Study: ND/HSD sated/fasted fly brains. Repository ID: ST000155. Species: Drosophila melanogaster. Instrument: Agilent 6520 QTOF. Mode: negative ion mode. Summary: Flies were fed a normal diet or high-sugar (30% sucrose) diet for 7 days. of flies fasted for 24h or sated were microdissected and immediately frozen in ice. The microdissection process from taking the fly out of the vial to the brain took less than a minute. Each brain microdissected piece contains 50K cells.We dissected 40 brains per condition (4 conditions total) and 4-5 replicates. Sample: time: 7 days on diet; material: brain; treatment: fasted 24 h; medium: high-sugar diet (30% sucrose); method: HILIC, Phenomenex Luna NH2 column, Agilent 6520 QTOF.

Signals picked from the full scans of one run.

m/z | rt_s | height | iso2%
171.138 | 1999 | 1.4e3 | -
552.818 | 1999 | 8.1e2 | -
274.879 | 2000 | 1.4e3 | -
199.168 | 2000 | 7.5e2 | -
94.981 | 2000 | 6.6e2 | -
519.847 | 2001 | 9.8e2 | -
253.017 | 2001 | 7.6e2 | -
287.908 | 2001 | 6.4e2 | -
533.817 | 2004 | 8.6e2 | -
114.926 | 2004 | 7.8e2 | -
196.904 | 2005 | 7.7e2 | -
380.905 | 2006 | 1.2e3 | -
247.047 | 2006 | 9.7e2 | -
212.909 | 2006 | 7.3e2 | -
881.022 | 2006 | 7.2e2 | -
638.781 | 2006 | 7.0e2 | -
710.475 | 2007 | 8.0e2 | -
233.044 | 2008 | 1.0e3 | -
199.170 | 2008 | 7.2e2 | -
294.887 | 2008 | 6.7e2 | -
517.851 | 2009 | 1.0e3 | -
415.874 | 2009 | 7.2e2 | -
458.831 | 2010 | 9.5e2 | -
358.882 | 2010 | 9.4e2 | -
209.933 | 2010 | 7.3e2 | -
233.925 | 2011 | 1.5e3 | -
413.871 | 2013 | 6.4e2 | -
98.951 | 2016 | 7.7e2 | -
501.839 | 2016 | 6.8e2 | -
477.842 | 2016 | 6.5e2 | -
370.867 | 2017 | 1.0e3 | -
177.041 | 2017 | 9.8e2 | -
150.940 | 2017 | 7.7e2 | -
417.074 | 2017 | 6.5e2 | -
430.836 | 2017 | 6.3e2 | -
358.877 | 2018 | 8.2e2 | -
287.912 | 2018 | 7.7e2 | -
138.942 | 2018 | 7.1e2 | -
233.042 | 2019 | 1.1e3 | -
272.879 | 2019 | 6.9e2 | -
209.068 | 2020 | 7.8e2 | -
285.102 | 2021 | 1.5e3 | -
257.925 | 2021 | 1.1e3 | -
441.870 | 2021 | 7.5e2 | -
356.996 | 2022 | 9.9e2 | -
192.905 | 2023 | 1.1e3 | -
330.918 | 2023 | 6.8e2 | -
234.922 | 2024 | 1.5e3 | -
314.900 | 2025 | 7.9e2 | -
458.831 | 2025 | 7.3e2 | -
370.870 | 2026 | 8.9e2 | -
247.050 | 2028 | 1.1e3 | -
311.904 | 2028 | 1.1e3 | -
294.888 | 2028 | 8.5e2 | -
59.014 | 2029 | 8.6e2 | -
293.889 | 2029 | 7.7e2 | -
287.914 | 2029 | 7.4e2 | -
310.901 | 2030 | 1.9e3 | -
958.971 | 2030 | 1.0e3 | -
358.881 | 2031 | 7.5e2 | -
533.809 | 2032 | 6.5e2 | -
152.932 | 2033 | 6.4e2 | -
285.099 | 2034 | 1.8e3 | -
435.083 | 2034 | 1.4e3 | -
233.046 | 2034 | 9.3e2 | -
354.857 | 2034 | 6.5e2 | -
293.891 | 2036 | 9.2e2 | -
358.876 | 2036 | 8.0e2 | -
134.971 | 2036 | 7.0e2 | -
370.867 | 2037 | 1.2e3 | -
330.914 | 2039 | 8.3e2 | -
294.884 | 2040 | 7.9e2 | -
517.853 | 2041 | 8.8e2 | -
710.468 | 2042 | 6.4e2 | -
177.041 | 2043 | 1.1e3 | -
710.972 | 2045 | 6.9e2 | -
1016.988 | 2048 | 8.8e2 | -
281.249 | 2048 | 6.9e2 | -
214.912 | 2050 | 9.8e2 | -
579.808 | 2050 | 6.3e2 | -
274.879 | 2052 | 1.2e3 | -
114.926 | 2052 | 8.4e2 | -
519.848 | 2052 | 6.6e2 | -
234.923 | 2054 | 1.5e3 | -
174.059 | 2054 | 6.4e2 | -
150.937 | 2055 | 1.1e3 | -
235.181 | 2055 | 8.8e2 | -
233.045 | 2056 | 1.1e3 | -
209.066 | 2056 | 8.4e2 | -
192.903 | 2057 | 1.6e3 | -
259.920 | 2057 | 1.2e3 | -
253.019 | 2057 | 1.0e3 | -
227.202 | 2057 | 8.6e2 | -
152.933 | 2057 | 8.5e2 | -
176.930 | 2057 | 8.2e2 | -
723.481 | 2057 | 7.3e2 | -
519.854 | 2057 | 7.1e2 | -
294.889 | 2057 | 6.9e2 | -
143.107 | 2058 | 1.8e3 | -
194.939 | 2058 | 1.6e3 | -
177.041 | 2058 | 1.0e3 | -
1031.982 | 2058 | 9.3e2 | -
260.918 | 2058 | 9.2e2 | -
356.994 | 2059 | 1.2e3 | -
727.993 | 2059 | 6.5e2 | -
293.888 | 2060 | 9.4e2 | -
196.901 | 2060 | 6.9e2 | -
552.815 | 2060 | 6.7e2 | -
293.893 | 2064 | 7.6e2 | -
247.046 | 2065 | 1.3e3 | -
455.833 | 2065 | 8.5e2 | -
287.912 | 2067 | 7.2e2 | -
533.812 | 2067 | 6.4e2 | -
380.905 | 2068 | 9.1e2 | -
249.020 | 2069 | 1.1e3 | -
212.077 | 2071 | 7.8e2 | -
214.915 | 2071 | 7.3e2 | -
518.848 | 2072 | 1.7e3 | -
358.877 | 2073 | 8.4e2 | -
152.931 | 2073 | 6.6e2 | -
173.076 | 2073 | 6.5e2 | -
330.914 | 2074 | 8.2e2 | -
434.971 | 2074 | 7.1e2 | -
198.954 | 2074 | 6.4e2 | -
212.912 | 2075 | 7.9e2 | -
235.183 | 2076 | 7.3e2 | -
455.835 | 2078 | 6.5e2 | -
706.994 | 2079 | 8.4e2 | -
115.074 | 2080 | 9.1e2 | -
134.970 | 2080 | 6.6e2 | -
176.929 | 2080 | 6.4e2 | -
285.099 | 2081 | 1.6e3 | -
114.925 | 2082 | 8.3e2 | -
364.890 | 2082 | 8.1e2 | -
288.909 | 2084 | 1.8e3 | -
186.973 | 2084 | 1.3e3 | -
254.902 | 2084 | 8.0e2 | -
214.913 | 2085 | 9.1e2 | -
98.952 | 2085 | 8.6e2 | -
439.874 | 2085 | 6.9e2 | -
442.870 | 2086 | 6.3e2 | -
606.000 | 2087 | 7.4e2 | -
256.235 | 2088 | 6.7e2 | -
710.473 | 2089 | 6.8e2 | -
227.201 | 2089 | 6.8e2 | -
209.070 | 2090 | 6.8e2 | -
141.016 | 2092 | 7.9e2 | -
212.075 | 2092 | 7.7e2 | -
287.911 | 2092 | 6.8e2 | -
260.922 | 2092 | 6.6e2 | -
272.883 | 2092 | 6.6e2 | -
415.874 | 2092 | 6.5e2 | -
138.938 | 2093 | 7.0e2 | -
247.045 | 2094 | 1.2e3 | -
691.975 | 2095 | 1.3e3 | -
723.476 | 2095 | 6.9e2 | -
293.890 | 2097 | 9.2e2 | -
274.881 | 2098 | 1.1e3 | -
579.815 | 2098 | 6.3e2 | -
249.023 | 2099 | 1.3e3 | -
294.891 | 2099 | 6.4e2 | -
257.924 | 2100 | 1.2e3 | -
120.038 | 2100 | 1.2e3 | -
115.077 | 2100 | 1.1e3 | -
318.887 | 2100 | 1.0e3 | -
152.932 | 2100 | 7.7e2 | -
314.901 | 2100 | 7.7e2 | -
205.159 | 2100 | 6.7e2 | -
534.808 | 2101 | 1.5e3 | -
261.058 | 2101 | 8.0e2 | -
135.970 | 2101 | 6.4e2 | -
209.936 | 2101 | 6.3e2 | -
193.054 | 2102 | 1.4e3 | -
121.029 | 2102 | 9.6e2 | -
150.935 | 2104 | 7.4e2 | -
134.972 | 2105 | 7.5e2 | -
374.853 | 2105 | 6.3e2 | -
380.902 | 2107 | 1.1e3 | -
356.991 | 2107 | 7.6e2 | -
364.891 | 2107 | 7.5e2 | -
434.968 | 2107 | 7.0e2 | -
194.940 | 2108 | 1.5e3 | -
352.856 | 2109 | 1.2e3 | -
294.891 | 2109 | 8.8e2 | -
330.920 | 2109 | 8.3e2 | -
138.019 | 2110 | 7.3e2 | -
434.973 | 2111 | 8.2e2 | -
227.198 | 2114 | 6.8e2 | -
356.997 | 2115 | 8.5e2 | -
253.021 | 2116 | 9.2e2 | -
727.992 | 2116 | 6.2e2 | -
358.879 | 2117 | 9.2e2 | -
969.000 | 2117 | 8.8e2 | -
723.481 | 2117 | 7.5e2 | -
176.930 | 2117 | 7.4e2 | -
311.905 | 2118 | 7.8e2 | -
114.928 | 2118 | 6.3e2 | -
257.922 | 2120 | 1.1e3 | -
199.170 | 2121 | 9.7e2 | -
120.037 | 2121 | 9.7e2 | -
